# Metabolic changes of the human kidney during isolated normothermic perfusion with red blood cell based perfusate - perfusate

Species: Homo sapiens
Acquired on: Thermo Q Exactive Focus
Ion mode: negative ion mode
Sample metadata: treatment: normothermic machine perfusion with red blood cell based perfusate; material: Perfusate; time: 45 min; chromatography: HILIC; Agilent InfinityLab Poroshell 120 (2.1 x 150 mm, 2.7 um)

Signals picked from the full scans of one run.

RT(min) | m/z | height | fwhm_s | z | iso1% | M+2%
12.57 | 82.003 | 2.0e5 | 6 | - | - | -
12.57 | 171.027 | 1.4e5 | 13 | - | - | -
12.57 | 237.036 | 9.1e4 | 9 | - | - | -
12.57 | 242.944 | 1.9e5 | 32 | - | - | -
12.57 | 439.107 | 1.1e5 | 20 | - | - | -
12.57 | 434.919 | 1.1e5 | 4 | - | - | -
12.57 | 624.835 | 9.9e4 | 15 | - | - | -
12.57 | 76.979 | 8.4e4 | 8 | - | - | -
12.57 | 712.915 | 7.5e4 | 2 | - | - | -
12.57 | 378.899 | 6.2e4 | 3 | - | - | -
12.57 | 792.937 | 5.9e4 | 8 | - | - | -
12.58 | 656.995 | 2.7e5 | 10 | 1 | 34 | -
12.58 | 330.989 | 1.5e5 | 14 | - | - | -
12.58 | 512.853 | 1.4e5 | 20 | - | - | -
12.58 | 614.984 | 1.3e5 | 6 | - | - | -
12.58 | 118.927 | 1.2e5 | 12 | - | - | -
12.58 | 446.880 | 9.9e4 | 19 | - | - | -
12.58 | 552.035 | 9.7e4 | 8 | - | - | -
12.58 | 455.013 | 8.5e4 | 10 | - | - | -
12.58 | 378.926 | 8.3e4 | 10 | - | - | -
12.58 | 119.069 | 6.6e4 | 29 | - | - | -
12.58 | 501.931 | 6.1e4 | 3 | - | - | -
12.58 | 616.068 | 6.0e4 | 3 | - | - | -
12.58 | 376.907 | 5.4e4 | 2 | - | - | -
12.58 | 526.902 | 5.2e4 | 7 | - | - | -
12.58 | 384.905 | 3.3e5 | 21 | - | - | -
12.58 | 247.984 | 3.2e5 | 22 | - | - | -
12.58 | 488.891 | 2.4e5 | 11 | - | - | -
12.58 | 80.012 | 2.3e5 | 27 | - | - | -
12.58 | 423.928 | 1.7e5 | 7 | - | - | -
12.58 | 451.889 | 1.6e5 | 8 | - | - | -
12.58 | 366.946 | 1.4e5 | 5 | - | - | -
12.58 | 547.935 | 1.3e5 | 14 | - | - | -
12.58 | 286.907 | 1.0e5 | 20 | - | - | -
12.58 | 466.934 | 9.0e4 | 14 | - | - | -
12.58 | 452.080 | 8.9e4 | 3 | - | - | -
12.58 | 340.989 | 8.0e4 | 15 | - | - | -
12.58 | 224.096 | 7.2e4 | 6 | - | - | -
12.58 | 444.031 | 6.6e4 | 2 | - | - | -
12.58 | 478.974 | 6.1e4 | 6 | - | - | -
12.58 | 418.892 | 5.2e4 | 10 | - | - | -
12.58 | 490.841 | 4.0e4 | 3 | - | - | -
12.59 | 568.914 | 2.5e5 | 11 | - | - | -
12.59 | 248.996 | 2.2e5 | 18 | - | - | -
12.59 | 183.013 | 2.1e5 | 18 | - | - | -
12.59 | 662.874 | 1.9e5 | 10 | - | - | -
12.59 | 145.970 | 1.9e5 | 3 | - | - | -
12.59 | 516.951 | 1.9e5 | 13 | - | - | -
12.59 | 389.030 | 1.8e5 | 11 | - | - | -
12.59 | 633.033 | 1.6e5 | 10 | - | - | -
12.59 | 412.966 | 1.5e5 | 16 | - | - | -
12.59 | 389.005 | 1.2e5 | 12 | - | - | -
12.59 | 658.973 | 1.0e5 | 5 | - | - | -
12.59 | 450.914 | 7.3e4 | 6 | - | - | -
12.59 | 244.962 | 6.7e4 | 16 | - | - | -
12.59 | 116.035 | 5.2e4 | 5 | - | - | -
12.59 | 413.003 | 5.1e4 | 3 | - | - | -
12.59 | 253.217 | 4.4e4 | 2 | - | - | -
12.59 | 154.947 | 2.7e5 | 11 | - | - | -
12.59 | 532.982 | 2.3e5 | 12 | - | - | -
12.59 | 144.024 | 2.2e5 | 18 | - | - | -
12.59 | 570.893 | 1.8e5 | 12 | - | - | -
12.59 | 84.991 | 1.4e5 | 32 | - | - | -
12.59 | 652.895 | 1.2e5 | 8 | - | - | -
12.59 | 159.939 | 1.2e5 | 15 | - | - | -
12.59 | 738.996 | 1.2e5 | 12 | - | - | -
12.59 | 477.970 | 9.8e4 | 9 | - | - | -
12.59 | 302.927 | 9.5e4 | 20 | - | - | -
12.59 | 576.972 | 8.8e4 | 9 | - | - | -
12.59 | 635.013 | 7.9e4 | 8 | - | - | -
12.59 | 217.003 | 6.4e4 | 6 | - | - | -
12.59 | 585.884 | 6.2e4 | 4 | - | - | -
12.59 | 353.948 | 5.0e4 | 4 | - | - | -
12.59 | 272.922 | 4.7e4 | 3 | - | - | -
12.60 | 373.010 | 2.4e5 | 12 | - | - | -
12.60 | 465.933 | 1.8e5 | 13 | - | - | -
12.60 | 160.935 | 1.4e5 | 16 | - | - | -
12.60 | 493.993 | 1.3e5 | 9 | - | - | -
12.60 | 598.953 | 1.3e5 | 11 | - | - | -
12.60 | 444.952 | 1.2e5 | 6 | - | - | -
12.60 | 440.898 | 1.2e5 | 2 | - | - | -
12.60 | 393.917 | 1.1e5 | 8 | - | - | -
12.60 | 370.077 | 1.1e5 | 27 | - | - | -
12.60 | 478.841 | 9.6e4 | 17 | - | - | -
12.60 | 415.963 | 9.5e4 | 7 | - | - | -
12.60 | 630.913 | 9.5e4 | 11 | - | - | -
12.60 | 533.089 | 8.9e4 | 12 | - | - | -
12.60 | 518.971 | 7.9e4 | 3 | - | - | -
12.60 | 134.973 | 6.5e4 | 3 | - | - | -
12.60 | 534.066 | 4.4e4 | 2 | - | - | -
12.60 | 96.985 | 4.0e4 | 3 | - | - | -
12.60 | 166.993 | 3.1e5 | 27 | - | - | -
12.60 | 650.916 | 1.4e5 | 9 | - | - | -
12.60 | 505.931 | 1.0e5 | 12 | - | - | -
12.60 | 460.830 | 8.4e4 | 14 | - | - | -
12.60 | 511.107 | 8.1e4 | 11 | - | - | -
12.60 | 544.883 | 5.3e4 | 3 | - | - | -
12.61 | 124.001 | 1.9e5 | 27 | - | - | -
12.61 | 139.804 | 1.1e5 | 9 | - | - | -
12.61 | 696.986 | 5.5e4 | 4 | - | - | -
12.61 | 272.958 | 5.4e4 | 3 | - | - | -
12.61 | 434.948 | 3.3e5 | 17 | - | - | -
12.61 | 384.930 | 1.2e5 | 7 | - | - | -
12.61 | 396.971 | 8.7e4 | 8 | - | - | -
12.61 | 436.927 | 8.2e4 | 13 | - | - | -
12.61 | 317.976 | 6.4e4 | 4 | - | - | -
12.61 | 592.108 | 5.9e4 | 2 | - | - | -
12.61 | 272.883 | 5.0e4 | 3 | - | - | -
12.62 | 140.982 | 1.8e5 | 18 | - | - | -
12.62 | 330.999 | 1.5e5 | 18 | - | - | -
12.62 | 471.008 | 1.3e5 | 10 | - | - | -
12.62 | 196.865 | 9.3e4 | 5 | - | - | -
12.62 | 222.932 | 8.8e4 | 10 | - | - | -
12.62 | 510.873 | 6.6e4 | 2 | - | - | -
12.62 | 658.774 | 6.1e4 | 3 | - | - | -
12.62 | 556.943 | 5.6e4 | 11 | - | - | -
12.62 | 278.817 | 5.4e4 | 3 | - | - | -
12.62 | 406.887 | 2.6e5 | 23 | - | - | -
12.62 | 427.857 | 1.6e5 | 4 | - | - | -
12.62 | 171.986 | 1.3e5 | 10 | - | - | -
12.62 | 362.898 | 1.1e5 | 18 | - | - | -
12.62 | 314.968 | 1.0e5 | 14 | - | - | -
12.62 | 392.937 | 9.1e4 | 18 | - | - | -
12.62 | 305.875 | 8.6e4 | 3 | - | - | -
12.62 | 499.872 | 7.7e4 | 5 | - | - | -
12.62 | 485.025 | 7.5e4 | 5 | - | - | -
12.62 | 460.929 | 5.9e4 | 4 | - | - | -
12.63 | 510.106 | 2.7e5 | 25 | - | - | -
12.63 | 174.895 | 2.1e5 | 5 | - | - | -
12.63 | 232.965 | 1.6e5 | 20 | - | - | -
12.63 | 347.019 | 1.1e5 | 13 | - | - | -
12.63 | 137.036 | 7.7e4 | 11 | - | - | -
12.63 | 427.945 | 5.4e4 | 3 | - | - | -
12.63 | 119.000 | 5.1e4 | 5 | - | - | -
12.63 | 429.105 | 2.5e5 | 30 | - | - | -
12.63 | 417.869 | 8.4e4 | 27 | - | - | -
12.63 | 444.900 | 6.0e4 | 14 | - | - | -
12.63 | 444.926 | 5.8e4 | 3 | - | - | -
12.63 | 435.909 | 5.5e4 | 3 | - | - | -
12.63 | 337.236 | 4.9e4 | 3 | - | - | -
12.64 | 82.003 | 1.7e5 | 5 | - | - | -
12.64 | 124.040 | 8.9e4 | 14 | - | - | -
12.64 | 133.014 | 5.0e4 | 3 | - | - | -
12.65 | 128.004 | 1.5e5 | 10 | - | - | -
12.65 | 412.991 | 1.0e5 | 17 | - | - | -
12.65 | 223.108 | 9.1e4 | 9 | - | - | -
12.65 | 197.012 | 8.6e4 | 3 | - | - | -
12.65 | 456.965 | 8.0e4 | 8 | - | - | -
12.65 | 474.941 | 7.8e4 | 12 | - | - | -
12.65 | 116.072 | 7.4e4 | 15 | - | - | -
12.65 | 396.911 | 5.8e4 | 4 | - | - | -
12.65 | 137.996 | 5.7e4 | 18 | - | - | -
12.66 | 159.077 | 1.3e5 | 22 | - | - | -
12.66 | 187.107 | 9.5e4 | 6 | - | - | -
12.66 | 157.087 | 8.5e4 | 6 | - | - | -
12.66 | 254.897 | 5.4e4 | 3 | - | - | -
12.66 | 254.371 | 5.3e4 | 2 | - | - | -
12.66 | 585.886 | 4.9e4 | 3 | - | - | -
12.66 | 566.027 | 1.5e5 | 30 | - | - | -
12.66 | 706.835 | 7.5e4 | 3 | - | - | -
12.66 | 162.978 | 6.2e4 | 14 | - | - | -
12.66 | 616.068 | 4.3e4 | 2 | - | - | -
12.66 | 386.942 | 3.8e4 | 2 | - | - | -
12.67 | 369.084 | 1.9e5 | 23 | - | - | -
12.67 | 348.104 | 8.9e4 | 5 | - | - | -
12.67 | 405.898 | 6.9e4 | 2 | - | - | -
12.67 | 629.937 | 4.8e4 | 4 | - | - | -
12.67 | 196.864 | 8.3e4 | 11 | - | - | -
12.67 | 222.931 | 8.1e4 | 7 | - | - | -
12.67 | 157.005 | 7.0e4 | 11 | - | - | -
12.67 | 466.909 | 5.9e4 | 3 | - | - | -
12.67 | 572.873 | 5.7e4 | 7 | - | - | -
12.67 | 475.922 | 4.6e4 | 1 | - | - | -
12.68 | 354.892 | 5.6e4 | 12 | - | - | -
12.68 | 131.071 | 5.0e4 | 4 | - | - | -
12.68 | 113.023 | 3.5e4 | 1 | - | - | -
12.69 | 141.904 | 6.4e4 | 2 | - | - | -
12.69 | 452.080 | 5.9e4 | 9 | - | - | -
12.69 | 332.910 | 5.2e4 | 6 | - | - | -
12.69 | 279.066 | 4.7e4 | 11 | - | - | -
12.69 | 514.843 | 4.0e4 | 6 | - | - | -
12.69 | 324.884 | 3.0e5 | 23 | - | - | -
12.69 | 462.879 | 6.2e4 | 3 | - | - | -
12.69 | 188.059 | 5.6e4 | 2 | - | - | -
12.69 | 337.925 | 5.4e4 | 5 | - | - | -
12.69 | 98.980 | 4.7e4 | 15 | - | - | -
12.69 | 286.916 | 3.5e4 | 3 | - | - | -
12.70 | 452.064 | 7.2e4 | 8 | - | - | -
12.70 | 248.057 | 7.1e4 | 17 | - | - | -
12.70 | 168.980 | 6.9e4 | 2 | - | - | -
12.70 | 206.950 | 6.4e4 | 14 | - | - | -
12.70 | 311.086 | 6.2e4 | 14 | - | - | -
12.70 | 442.992 | 5.8e4 | 4 | - | - | -
12.70 | 310.934 | 1.8e5 | 19 | - | - | -
12.70 | 451.086 | 1.5e5 | 22 | - | - | -
12.70 | 386.885 | 1.0e5 | 10 | - | - | -
12.70 | 533.089 | 6.7e4 | 5 | - | - | -
12.70 | 302.947 | 5.7e4 | 2 | - | - | -
12.70 | 223.111 | 5.6e4 | 5 | - | - | -
12.71 | 226.027 | 5.9e4 | 2 | - | - | -
